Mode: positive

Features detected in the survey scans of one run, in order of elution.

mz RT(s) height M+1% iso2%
114.958 542 4.5e1 - -
177.054 543 1.4e2 - -
182.962 544 6.9e1 - -
483.173 544 4.9e1 - -
141.958 545 4.6e1 - -
142.990 546 4.6e1 - -
482.667 547 1.2e2 - -
289.294 548 4.7e1 - -
243.885 551 5.4e1 - -
111.520 552 4.6e1 - -
942.337 553 4.4e1 65 45
178.992 554 5.0e1 - -
113.965 554 5.0e1 - -
289.292 556 6.0e1 - -
186.977 558 6.8e1 - -
186.981 559 6.9e1 - -
101.069 559 4.4e1 - -
137.965 562 6.6e1 - -
158.962 562 6.3e1 - -
472.672 564 5.6e1 58 -
145.955 565 9.2e1 - -
141.958 567 4.3e1 - -
177.054 568 6.7e1 - -
497.653 568 4.5e1 - -
142.991 568 4.3e1 - -
149.022 569 4.2e1 - -
316.283 569 2.0e2 26 -
186.980 569 7.5e1 - -
243.881 569 4.7e1 - -
111.520 570 5.6e1 - -
288.287 572 7.2e1 - -
182.961 573 6.0e1 - -
472.668 573 6.4e1 - -
637.270 576 4.4e1 - -
158.964 577 6.2e1 - -
140.995 579 8.3e1 - -
480.656 579 7.6e1 - -
480.661 580 8.8e1 52 -
141.983 580 4.1e1 - -
113.965 580 4.8e1 - -
308.088 581 4.7e1 - -
623.280 581 1.3e2 - -
154.967 581 5.9e1 - -
928.358 583 1.4e2 50 32
140.995 585 8.2e1 - -
307.083 585 5.9e1 - -
137.965 586 5.8e1 - -
465.174 586 1.2e2 51 -
133.932 589 4.1e1 - -
465.666 589 4.3e1 - -
308.089 591 4.6e1 - -
623.286 593 1.0e2 - -
140.991 593 1.0e2 - -
243.885 593 6.2e1 - -
149.027 594 4.2e1 - -
415.209 595 5.2e1 29 -
337.237 595 1.3e2 - -
100.012 596 1.4e2 - -
465.670 596 4.9e1 - -
308.091 596 4.1e1 - -
465.178 596 8.0e1 - -
149.024 597 4.6e1 - -
319.300 597 5.5e1 - -
112.517 600 4.1e1 - -
140.996 600 8.1e1 - -
209.189 601 1.6e2 19 -
186.982 601 7.2e1 - -
111.119 601 6.2e1 - -
153.127 601 4.8e1 - -
114.959 601 4.2e1 - -
353.210 601 1.0e2 - -
243.884 601 6.4e1 - -
253.215 602 1.6e2 - -
346.295 602 7.8e1 - -
297.241 602 6.1e1 - -
480.656 602 5.0e1 - -
158.962 602 4.4e1 - -
376.305 603 4.2e1 - -
133.978 604 5.0e1 - -
138.980 604 1.4e2 - -
465.175 606 5.3e1 - -
141.958 606 4.3e1 - -
135.117 607 1.0e2 16 -
338.240 607 5.0e1 - -
162.992 607 4.2e1 - -
319.305 608 4.2e1 - -
191.180 608 1.2e2 - -
390.320 608 7.0e1 - -
397.235 609 6.8e1 - -
140.992 609 1.1e2 - -
381.260 610 1.7e2 36 -
140.996 611 8.9e1 - -
376.302 611 6.7e1 - -
140.954 612 5.4e1 - -
415.209 613 4.1e1 - -
316.319 614 6.3e1 - -
182.963 614 6.8e1 - -
186.981 614 6.2e1 - -
158.964 614 4.4e1 - -
297.242 615 5.8e1 - -
623.281 616 7.4e1 - -
181.122 617 1.3e2 - -
390.324 617 5.4e1 - -
464.670 617 4.9e1 - -
307.083 617 4.7e1 - -
929.366 618 4.9e1 - -
213.148 619 1.5e2 - -
477.276 620 8.7e1 - -
304.264 620 7.3e1 - -
382.266 620 4.3e1 - -
139.988 620 8.8e1 - -
354.277 621 4.5e1 - -
928.354 621 7.4e1 - -
304.265 622 7.8e1 - -
133.976 622 6.1e1 - -
376.306 622 5.4e1 - -
390.319 622 4.9e1 - -
293.212 623 4.3e1 - -
382.257 623 4.1e1 - -
532.200 624 5.4e1 - -
354.282 625 4.4e1 - -
452.246 626 4.4e1 - -
140.991 626 1.1e2 - -
477.280 627 9.9e1 28 -
140.996 627 9.2e1 - -
316.321 627 6.8e1 25 -
520.329 629 7.0e1 - -
182.963 630 6.3e1 - -
114.959 630 4.0e1 - -
140.953 630 6.1e1 - -
492.270 631 5.9e1 - -
186.980 632 7.0e1 - -
140.991 634 9.4e1 - -
142.989 635 4.6e1 - -
623.277 636 4.4e1 - -
140.955 636 5.9e1 - -
137.965 637 5.5e1 - -
140.996 638 9.0e1 - -
186.981 638 7.4e1 - -
101.009 638 8.9e1 - -
520.328 639 4.9e1 - -
177.055 640 6.3e1 18 -
672.278 644 4.3e1 - -
154.968 645 5.9e1 - -
140.994 645 1.0e2 - -
140.952 647 5.2e1 - -
140.994 650 8.6e1 - -
137.967 652 4.7e1 - -
113.965 655 4.1e1 - -
243.885 656 8.3e1 - -
140.995 659 9.1e1 - -
521.340 660 1.2e2 - -
140.975 660 5.6e1 - -
142.989 660 4.4e1 - -
140.952 660 5.6e1 - -
674.291 661 4.5e1 - -
672.301 662 1.0e2 - -
705.303 664 4.5e1 - -
672.310 664 1.2e2 - -
673.298 665 1.1e2 - -
140.996 665 7.8e1 - -
111.520 665 5.0e1 - -
101.507 666 1.0e2 - -
154.968 666 5.5e1 - -
139.990 667 6.5e1 - -
673.303 667 9.9e1 - -
147.934 669 1.1e2 - -
149.933 670 9.0e1 - -
111.520 674 6.2e1 - -
149.024 674 4.9e1 - -
186.981 674 6.5e1 - -
686.298 675 3.9e1 - -
408.266 676 5.8e1 - -
391.272 676 4.2e1 - -
479.296 677 8.0e1 16 -
186.979 678 6.9e1 - -
457.678 678 6.7e1 - -
142.989 680 4.2e1 - -
599.404 682 4.4e1 - -
522.342 683 5.2e1 - -
149.026 684 5.7e1 - -
100.959 684 4.7e1 - -
243.884 685 8.5e1 - -
145.956 686 9.8e1 - -
141.984 686 4.6e1 - -
599.408 686 4.0e1 - -
186.982 687 7.1e1 17 -
140.950 687 4.2e1 - -
142.992 688 4.7e1 - -
182.963 690 8.9e1 - -
139.988 690 8.0e1 - -
140.953 690 4.6e1 - -
140.995 691 9.2e1 - -
599.416 691 5.0e1 - -
140.989 692 1.1e2 - -
147.933 693 9.0e1 - -
114.956 695 4.5e1 - -
583.420 697 4.9e1 - -
245.880 698 4.5e1 - -
599.410 701 4.4e1 - -
111.520 702 7.7e1 - -
112.517 702 4.0e1 - -
182.963 702 9.2e1 - -
398.382 703 4.1e1 - -
100.960 704 4.6e1 - -
245.883 704 4.4e1 - -
583.417 707 4.5e1 - -
243.884 708 1.0e2 - -
140.996 708 8.4e1 - -
142.992 709 4.1e1 - -
154.967 710 5.1e1 - -
599.417 713 4.0e1 - -
599.408 714 4.0e1 - -
182.962 715 9.3e1 - -
203.107 715 4.9e1 - -
277.181 716 1.2e2 - -
276.629 716 5.6e1 - -
140.951 716 4.6e1 - -
397.383 718 1.2e2 - -
703.291 718 4.6e1 40 -
186.982 721 6.2e1 - -
177.053 722 6.0e1 - -
142.992 722 4.0e1 - -
184.986 722 1.5e2 - -
571.473 724 5.5e1 - -
140.995 727 1.0e2 - -
397.380 728 9.0e1 - -
243.884 731 9.6e1 - -
133.975 731 5.7e1 - -
480.310 731 4.6e1 - -
140.996 733 7.3e1 - -
383.258 733 4.6e1 - -
689.281 734 6.8e1 - -
523.360 734 7.5e1 - -
686.291 734 4.2e1 - -
498.349 735 7.1e1 - -
186.979 735 5.5e1 15 -
455.297 736 7.6e1 - -
141.985 736 4.4e1 - -
113.015 736 4.1e1 - -
603.093 736 6.6e1 - -
657.257 736 6.5e1 - -
480.308 736 4.4e1 - -
252.084 737 6.9e1 31 -
656.275 737 5.3e1 - -
177.055 737 5.0e1 - -
674.288 737 4.3e1 - -
397.383 738 6.9e1 - -
542.175 738 5.5e1 40 -
687.285 738 5.5e1 - -
309.206 738 5.1e1 - -
703.292 738 5.0e1 43 105
893.499 739 1.2e2 - -
583.204 739 6.9e1 - -
262.224 739 4.2e1 - -
719.300 740 4.0e1 - -
949.419 740 1.2e2 - -
951.423 740 6.5e1 - -
605.098 741 5.7e1 - -
894.502 741 6.0e1 37 -
309.203 742 6.2e1 - -
219.990 742 5.8e1 - -
950.417 742 5.7e1 - -
705.281 742 4.6e1 - -
243.207 742 4.0e1 - -
337.265 742 6.2e1 - -
485.204 742 6.2e1 - -
673.284 743 1.1e2 - -
571.473 743 5.6e1 - -
950.426 743 5.3e1 - -
269.177 743 4.1e1 - -
252.083 743 7.4e1 - -
507.170 744 5.4e1 - -
672.275 744 4.8e1 - -
675.269 744 4.5e1 - -
261.221 744 1.6e2 - -
689.285 744 9.0e1 48 -
656.288 744 5.4e1 - -
278.048 745 4.3e1 - -
279.159 745 1.2e2 - -
671.271 745 8.7e1 - -
674.289 745 6.0e1 - -
638.275 746 1.5e2 - -
671.279 746 8.8e1 - -
655.277 746 6.5e1 - -
951.416 746 5.8e1 - -
205.085 747 6.5e1 - -
285.170 747 6.4e1 - -
278.050 748 4.3e1 - -
244.950 748 8.1e1 - -
430.241 749 7.9e1 - -
523.359 750 4.1e1 - -
269.174 751 4.0e1 - -
383.256 751 5.0e1 - -
657.276 751 5.0e1 - -
142.992 751 4.6e1 - -
245.878 752 4.1e1 - -
894.512 753 4.2e1 - -
507.168 754 5.1e1 - -
605.095 755 5.8e1 - -
269.174 756 4.5e1 - -
253.082 756 4.1e1 - -
335.157 757 4.6e1 - -
381.083 758 4.7e1 - -
276.053 758 9.7e1 - -
894.493 759 4.1e1 - -
309.205 759 4.9e1 - -
571.473 760 6.4e1 - -
410.272 760 5.6e1 - -
469.233 760 1.2e2 - -
686.296 761 6.3e1 - -
301.139 761 4.2e1 - -
506.170 762 7.6e1 - -
542.171 762 5.0e1 - -
529.361 762 5.0e1 - -
657.282 762 4.9e1 - -
583.208 762 6.1e1 - -
641.300 763 5.9e1 - -
485.205 763 5.8e1 - -
583.196 763 5.6e1 - -
719.293 763 4.0e1 - -
244.952 763 9.7e1 - -
671.265 763 6.8e1 - -
603.098 763 6.7e1 - -
951.415 763 5.9e1 - -
448.258 764 1.2e2 30 -
894.509 764 5.3e1 - -
133.976 764 4.5e1 - -
507.164 765 5.1e1 - -
640.282 765 6.0e1 - -
245.878 766 4.2e1 - -
408.266 766 1.3e2 - -
410.277 767 6.5e1 - -
605.100 767 5.4e1 38 -
687.291 767 5.6e1 - -
572.469 770 4.0e1 - -
408.264 771 1.4e2 - -
177.057 771 5.7e1 - -
243.884 771 9.7e1 - -
571.479 771 6.4e1 - -
407.257 771 5.7e1 - -
655.280 772 7.4e1 - -
142.992 772 4.4e1 - -
182.962 773 1.1e2 - -
410.273 773 5.1e1 - -
672.284 773 4.1e1 - -
637.273 775 5.1e1 - -
674.290 775 4.1e1 - -
551.357 776 4.3e1 - -
177.054 776 6.9e1 - -
141.981 776 5.2e1 - -
243.882 777 9.9e1 - -
140.995 777 8.8e1 - -
311.258 778 4.9e1 23 -
177.053 778 5.9e1 - -
624.284 778 4.4e1 - -
407.256 779 4.9e1 - -
623.286 780 8.6e1 - -
463.305 780 5.6e1 - -
546.401 781 6.1e1 - -
502.374 781 5.4e1 - -
743.488 781 4.3e1 - -
624.293 781 4.1e1 65 -
133.976 783 4.2e1 - -
689.283 783 6.6e1 - -
672.282 783 4.4e1 - -
223.987 783 3.9e1 - -
429.240 784 8.3e1 - -
447.256 784 5.7e1 - -
658.302 784 5.1e1 - -
245.882 785 5.0e1 - -
182.962 787 1.2e2 - -
623.291 787 6.6e1 - -
571.472 787 8.1e1 - -
177.056 788 6.1e1 - -
140.975 788 5.4e1 - -
311.257 788 4.2e1 - -
595.389 789 5.7e1 - -
447.248 789 5.1e1 - -
353.268 790 1.3e2 - -
177.053 791 6.1e1 - -
572.478 791 4.1e1 - -
672.275 792 4.3e1 - -
463.301 792 5.1e1 - -
624.277 793 6.3e1 - -
529.381 793 4.3e1 - -
674.296 793 6.8e1 - -
507.330 794 6.1e1 - -
408.265 794 5.0e1 - -
653.266 794 4.3e1 - -
623.275 795 1.2e2 - -
243.881 795 1.1e2 - -
622.269 795 8.8e1 - -
140.996 795 8.5e1 - -
622.276 795 7.8e1 - -
706.278 796 4.3e1 - -
641.296 796 1.0e2 - -
409.274 796 6.4e1 - -
688.280 796 4.7e1 - -
637.267 797 1.5e2 - -
